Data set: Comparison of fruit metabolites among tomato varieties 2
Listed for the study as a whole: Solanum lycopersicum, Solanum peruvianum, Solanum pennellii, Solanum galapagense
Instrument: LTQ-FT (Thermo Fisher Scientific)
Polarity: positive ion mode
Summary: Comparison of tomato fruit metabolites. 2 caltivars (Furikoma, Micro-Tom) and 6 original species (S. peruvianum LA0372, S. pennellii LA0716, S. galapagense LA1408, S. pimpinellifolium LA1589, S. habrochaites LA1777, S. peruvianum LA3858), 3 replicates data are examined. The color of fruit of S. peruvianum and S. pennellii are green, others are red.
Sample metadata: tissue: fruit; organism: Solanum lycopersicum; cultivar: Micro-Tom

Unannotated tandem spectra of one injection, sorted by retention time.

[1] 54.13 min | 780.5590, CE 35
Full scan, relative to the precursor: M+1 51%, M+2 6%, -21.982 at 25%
+++ (>30%): 721.363	548.435	518.201	502.307	639.404	520.420	500.359	682.729	544.503	763.297	692.135	618.452
++ (5-30%): 722.525	568.328	711.291	686.693	449.169	574.477	745.458	572.272	611.457	486.299	741.209	555.874	597.475	478.287	453.267	505.148

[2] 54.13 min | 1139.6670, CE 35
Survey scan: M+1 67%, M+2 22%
+++ (>30%): 1081.528	1121.574
+ (<5%): 1010.507	1053.626	1082.601

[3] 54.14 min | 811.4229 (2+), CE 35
+++ (>30%): 737.160	680.550
++ (5-30%): 736.452	1165.510	723.029	666.221	793.636	788.240	679.803	728.171	1164.527	788.900	1166.510	1222.489	1066.498
+ (<5%): 667.012	995.473

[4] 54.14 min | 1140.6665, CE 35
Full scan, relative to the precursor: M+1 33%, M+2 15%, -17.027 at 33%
+++ (>30%): 1082.602	1122.640
++ (5-30%): 1081.763	1122.039
+ (<5%): 1011.635

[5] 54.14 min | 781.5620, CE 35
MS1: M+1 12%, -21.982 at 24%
+++ (>30%): 761.643	500.659	722.645	598.460	721.881	309.078	520.378	763.455	548.845	547.966	519.269	502.546	582.399	683.843	317.340	501.521	553.785	772.020	503.528	640.154
++ (5-30%): 521.334	698.172	646.544	647.396	522.476	721.183	496.558	528.373

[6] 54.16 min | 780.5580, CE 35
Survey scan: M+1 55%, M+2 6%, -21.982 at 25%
+++ (>30%): 520.252	518.270	721.363	500.505	762.380
++ (5-30%): 597.527	548.195	682.472	425.395	646.856	562.995	307.336	626.300	472.232	548.819	521.448	664.370	502.418	523.402	394.021	534.641	624.658	590.574
+ (<5%): 763.469	498.405	744.508	598.290	539.737

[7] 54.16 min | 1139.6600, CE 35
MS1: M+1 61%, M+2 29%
+++ (>30%): 1081.519	1121.579
+ (<5%): 1010.556

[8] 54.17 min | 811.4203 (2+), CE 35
+++ (>30%): 736.915	680.199
++ (5-30%): 788.517	1165.510	666.422	680.964	722.798	1066.483	794.009	1164.435	1222.580
+ (<5%): 1166.516	723.528	995.485	793.381	1221.643	728.529	1065.466

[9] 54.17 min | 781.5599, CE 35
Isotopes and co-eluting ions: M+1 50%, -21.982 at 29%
+++ (>30%): 722.497	763.404	548.780	503.389	761.553	683.755	502.281	626.904	520.405	500.298	553.766
++ (5-30%): 501.384	521.353	671.699	527.625	470.552	737.588	310.323	683.017	572.269	550.144	579.433	764.465	469.484	651.831	519.258	366.313	738.379

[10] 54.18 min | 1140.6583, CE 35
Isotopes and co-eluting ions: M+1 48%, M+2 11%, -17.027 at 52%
+++ (>30%): 1082.549	1081.534	1122.589
++ (5-30%): 1121.575
+ (<5%): 1011.579	1054.583

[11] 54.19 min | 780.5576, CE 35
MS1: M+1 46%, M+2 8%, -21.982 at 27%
+++ (>30%): 548.361	502.361	721.388	520.178	500.392
++ (5-30%): 763.656	597.450	697.458	639.145	467.442	572.475	680.223	528.556	744.114	643.918	518.214	577.737	650.453	609.339	455.130	724.415	682.686	425.515	435.085	720.152	727.680	331.174	762.067

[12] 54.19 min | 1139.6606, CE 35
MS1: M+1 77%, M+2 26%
+++ (>30%): 1081.546	1121.585
+ (<5%): 1010.456

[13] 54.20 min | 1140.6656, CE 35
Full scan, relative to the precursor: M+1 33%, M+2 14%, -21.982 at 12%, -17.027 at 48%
+++ (>30%): 1081.584	1082.565	1122.549	1121.560
+ (<5%): 1011.533	1010.538	1054.588	1112.655

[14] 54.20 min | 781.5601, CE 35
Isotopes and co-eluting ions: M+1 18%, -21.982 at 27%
+++ (>30%): 761.428	553.511	721.873	500.401	501.296	521.567	598.408
++ (5-30%): 722.571	738.545	503.123	582.461	576.416	422.120	739.373	491.594	343.386	469.361	723.516	628.089	640.432	476.716	668.569	736.391	623.235	573.423	695.836	519.419	695.073

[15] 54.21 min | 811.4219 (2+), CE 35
+++ (>30%): 736.843	680.761
++ (5-30%): 737.514	788.524	679.982	1165.535	723.097	666.512	793.689	1164.530	1066.471	1221.709	1222.564
+ (<5%): 1166.564	1065.502	308.241	802.152	727.860	995.396	794.493

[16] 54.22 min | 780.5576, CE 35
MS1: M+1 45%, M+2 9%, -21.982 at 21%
+++ (>30%): 548.524	721.295	639.501	500.692	502.381
++ (5-30%): 682.271	520.327	394.462	661.473	762.055	576.525	597.218	483.448	505.367	736.216	570.224	553.226	549.535	504.035	626.191	316.364	628.804	468.133	697.741	469.132	653.912	599.419
+ (<5%): 455.317

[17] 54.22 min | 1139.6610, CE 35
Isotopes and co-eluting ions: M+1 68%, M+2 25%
+++ (>30%): 1081.542	1121.573
+ (<5%): 1010.568

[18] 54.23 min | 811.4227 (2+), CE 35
+++ (>30%): 736.929	680.354
++ (5-30%): 788.582	666.471	1165.517	722.855	793.718	1164.459	1066.566	737.880
+ (<5%): 1222.502	1166.564	723.465	681.454	728.522	727.801	995.457

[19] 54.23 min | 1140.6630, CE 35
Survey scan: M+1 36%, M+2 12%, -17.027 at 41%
+++ (>30%): 1082.552	1081.566	1122.612
++ (5-30%): 1121.651
+ (<5%): 1011.553

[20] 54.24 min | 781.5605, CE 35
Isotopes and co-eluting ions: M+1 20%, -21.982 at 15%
+++ (>30%): 500.598	763.200	761.632	722.283	683.634	501.574	553.613	519.276
++ (5-30%): 597.122	681.288	735.361	573.394	561.919	466.713	518.488	721.609	640.280	627.242	693.485	685.765	766.202	413.393	641.386	520.508	323.279	317.004	334.299	367.382

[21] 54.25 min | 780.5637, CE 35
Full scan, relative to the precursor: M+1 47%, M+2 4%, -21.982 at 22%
+++ (>30%): 721.528	762.328	500.358	697.380	502.503	639.434	722.453	720.910	309.322	638.493	517.938
++ (5-30%): 650.710	518.563	346.234	520.389	635.804	599.272	521.349	682.382	522.484	443.355	597.514	618.509	385.314	556.438	723.934	467.303	505.369

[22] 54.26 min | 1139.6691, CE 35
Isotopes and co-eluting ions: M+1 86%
+++ (>30%): 1081.560	1121.544
+ (<5%): 1010.550	1082.654

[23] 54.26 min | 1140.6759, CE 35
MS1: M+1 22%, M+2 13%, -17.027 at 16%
+++ (>30%): 1082.627	1081.586	1122.606
++ (5-30%): 1121.575
+ (<5%): 1010.542	1011.598	1112.623

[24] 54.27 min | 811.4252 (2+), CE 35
+++ (>30%): 736.762	680.227	737.469
++ (5-30%): 788.497	1165.549	680.995	722.805	666.186	793.935	1066.431	1164.647	793.309	1222.526	723.554	1166.470	727.816
+ (<5%): 666.856	1065.385	1223.518	995.405	308.177	802.620	1067.521	1221.568

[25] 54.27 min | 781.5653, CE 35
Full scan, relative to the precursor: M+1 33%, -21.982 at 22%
+++ (>30%): 761.532	722.397	763.417	554.936	639.998	665.604	502.604	522.079	501.326	500.582	520.331	561.295
++ (5-30%): 721.250	503.494	548.872	519.376	597.616	598.497	553.334	572.434	609.708	521.283	237.207	591.092	518.298	578.577	689.483	582.356

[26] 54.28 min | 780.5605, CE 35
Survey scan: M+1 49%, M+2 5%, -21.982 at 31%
+++ (>30%): 652.271	597.379	520.297	721.444	502.401	500.453	568.148	639.551	528.648	631.362	525.438	695.483
++ (5-30%): 696.873	309.226	671.206	518.356	763.195	722.754	406.182	521.468	425.343	455.745	697.801	720.750	582.501	762.541	618.570	572.636

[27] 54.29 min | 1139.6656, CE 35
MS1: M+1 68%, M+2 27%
+++ (>30%): 1081.568	1121.603
+ (<5%): 1010.489	1111.598	1082.590

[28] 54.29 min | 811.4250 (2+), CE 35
+++ (>30%): 736.775	680.210	737.473
++ (5-30%): 788.518	1165.508	680.981	722.769	666.173	1222.584	794.086	1164.442	793.337	1066.460	666.891	801.992	728.203	723.560	1065.452
+ (<5%): 1166.573	995.442	1221.508	308.266

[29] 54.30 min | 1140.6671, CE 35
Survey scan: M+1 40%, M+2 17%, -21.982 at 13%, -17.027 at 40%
+++ (>30%): 1082.582	1081.536	1122.572
++ (5-30%): 1121.569
+ (<5%): 1011.588	1054.583	1010.558	1112.687

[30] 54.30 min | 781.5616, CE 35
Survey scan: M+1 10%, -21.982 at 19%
+++ (>30%): 761.438	500.604	519.473	763.217	722.228	548.527
++ (5-30%): 683.528	520.474	501.789	518.573	707.983	560.981	549.510	537.986	675.993	598.350	597.435	639.458	697.748	459.465	609.428	721.260	270.233	425.837	672.424	469.139	694.082	642.639

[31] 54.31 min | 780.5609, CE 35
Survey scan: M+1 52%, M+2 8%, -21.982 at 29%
+++ (>30%): 639.695	721.411	500.333	597.565	564.334	682.442	762.316	653.941
++ (5-30%): 307.895	518.391	644.625	483.485	697.330	577.689	670.774	572.050	737.249	731.392	502.464	450.383	725.408	719.391	291.012	520.451	543.629	770.719	423.453	619.612

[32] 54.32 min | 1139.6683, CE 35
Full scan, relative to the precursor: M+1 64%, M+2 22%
+++ (>30%): 1081.551	1121.605
+ (<5%): 1010.598	1053.516

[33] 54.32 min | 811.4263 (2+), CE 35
+++ (>30%): 736.761	680.212	737.467
++ (5-30%): 788.582	1165.482	681.062	666.659	722.741	793.547	1222.586	1164.468	1066.521	1166.537
+ (<5%): 665.986	723.537	728.237	995.380	1065.522	1221.715	1223.605	794.569	308.271

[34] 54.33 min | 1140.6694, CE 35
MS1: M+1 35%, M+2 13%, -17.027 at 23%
+++ (>30%): 1082.571	1081.578	1122.571
++ (5-30%): 1121.599
+ (<5%): 1011.619	1083.577	1054.600

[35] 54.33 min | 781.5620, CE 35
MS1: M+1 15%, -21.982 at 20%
+++ (>30%): 761.492	758.218	722.509	548.473	501.489	763.255	721.765	641.092	293.081	309.166
++ (5-30%): 500.810	559.457	522.981	520.484	749.383	698.513	669.338	619.524	569.200	511.240	648.153	664.455	754.383	360.918	469.309	487.330	557.537	405.422

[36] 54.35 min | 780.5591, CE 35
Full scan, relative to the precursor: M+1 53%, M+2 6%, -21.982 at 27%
+++ (>30%): 548.501	502.439	520.276	721.290	572.749	639.353
++ (5-30%): 744.351	721.902	577.566	449.081	500.470	268.177	309.189	503.615	579.365	516.374	700.504	676.878	713.588	756.807	681.730	583.165	425.376	597.271	697.386	434.331	339.419	334.299

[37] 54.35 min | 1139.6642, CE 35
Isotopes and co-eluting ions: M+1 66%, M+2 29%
+++ (>30%): 1081.544	1121.554
+ (<5%): 1010.445	1082.508	1111.645

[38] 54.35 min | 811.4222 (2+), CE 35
+++ (>30%): 736.931	680.333
++ (5-30%): 1165.582	666.478	788.348	723.053	789.085	1164.591	793.998	1066.545	738.011
+ (<5%): 1166.551	1222.538	995.412	802.086	1065.490	681.452	727.702	1221.636	1223.606	793.344

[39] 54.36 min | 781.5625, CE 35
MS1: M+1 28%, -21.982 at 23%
+++ (>30%): 722.385	763.612	501.367	572.426	309.361	640.368	762.978	553.360	683.426
++ (5-30%): 500.378	721.196	521.355	549.099	761.229	393.786	661.697	735.068	555.404	611.339	425.446	518.552	556.285	548.357	503.446	751.253	399.475	517.214	745.479

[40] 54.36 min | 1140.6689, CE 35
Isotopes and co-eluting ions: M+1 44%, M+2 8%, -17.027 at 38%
+++ (>30%): 1082.560	1081.565	1122.566
++ (5-30%): 1121.534
+ (<5%): 1010.508	1011.635	1112.667

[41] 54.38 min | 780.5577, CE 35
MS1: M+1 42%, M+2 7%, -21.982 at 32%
+++ (>30%): 555.966	520.393	502.198	500.449	482.932	518.275	548.315	549.254	721.371	309.357	639.254	561.146	572.417	467.385
++ (5-30%): 617.757	596.979	441.398	490.936	657.883	368.347	720.770	446.254	405.099	307.308	443.351	707.317	762.357	763.320

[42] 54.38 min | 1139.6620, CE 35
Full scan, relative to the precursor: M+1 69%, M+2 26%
+++ (>30%): 1081.547	1121.546
+ (<5%): 1010.525	1111.557	1082.512	1053.537

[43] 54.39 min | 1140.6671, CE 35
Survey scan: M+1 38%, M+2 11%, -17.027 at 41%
+++ (>30%): 1082.553	1081.552	1122.559
++ (5-30%): 1121.554
+ (<5%): 1011.566	1112.588	1054.606

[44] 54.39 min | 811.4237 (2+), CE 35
+++ (>30%): 736.789	680.259
++ (5-30%): 737.580	788.503	1165.528	666.426	680.921	722.778	793.699	1222.495	1066.492	1164.455	723.453
+ (<5%): 1166.526	802.307	995.572	1221.495	794.421

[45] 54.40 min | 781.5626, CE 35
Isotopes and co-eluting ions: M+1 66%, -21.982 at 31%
+++ (>30%): 548.662	761.372	758.023	521.484	683.555
++ (5-30%): 502.449	501.331	520.375	640.345	503.481	522.422	667.619	707.862	499.898	519.341	572.068	698.141	722.648	439.673	598.315	432.032	721.942	363.315	567.488	582.353	425.010	620.255	717.539

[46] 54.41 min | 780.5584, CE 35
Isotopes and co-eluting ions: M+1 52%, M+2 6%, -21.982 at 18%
+++ (>30%): 697.245	500.178	728.075	721.053	502.412	520.289	597.458	361.407	720.391	425.324
++ (5-30%): 518.412	467.345	639.439	524.072	577.344	762.442	722.768	424.261	582.465	569.502	757.917	663.342	683.716	262.139	756.777	457.762	551.648	492.384

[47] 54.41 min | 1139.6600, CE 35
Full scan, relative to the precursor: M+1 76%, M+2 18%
+++ (>30%): 1081.556	1121.608
+ (<5%): 1010.476	1111.540	1082.515

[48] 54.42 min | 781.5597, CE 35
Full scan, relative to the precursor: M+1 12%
+++ (>30%): 722.420	761.432	502.287	763.523	468.017	721.485	698.124	519.366	683.459	762.419	501.328	598.238	681.366	671.499	500.362	503.299
++ (5-30%): 597.118	549.142	661.343	636.265	605.477	651.300	587.820	487.422	520.550	640.245	347.306	407.230

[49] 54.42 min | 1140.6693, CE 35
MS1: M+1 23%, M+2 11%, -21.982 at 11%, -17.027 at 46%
+++ (>30%): 1082.595	1081.564	1122.554
++ (5-30%): 1121.569

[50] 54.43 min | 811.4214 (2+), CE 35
+++ (>30%): 736.764	680.238	737.435
++ (5-30%): 788.486	1165.515	681.000	723.079	666.235	793.635	1164.461	1222.558	1066.485	1166.504
+ (<5%): 1065.499	666.968	995.430	1221.528	994.381	728.368

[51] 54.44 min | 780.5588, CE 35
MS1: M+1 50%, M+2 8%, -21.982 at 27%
+++ (>30%): 500.552	548.850	502.576	587.400	518.555	597.626
++ (5-30%): 578.244	520.433	763.389	397.220	694.541	517.906	561.421	722.333	675.819	697.277	639.316	645.564	621.908	721.484	331.163	761.001	572.286	630.162	425.170	582.322	559.514	773.914
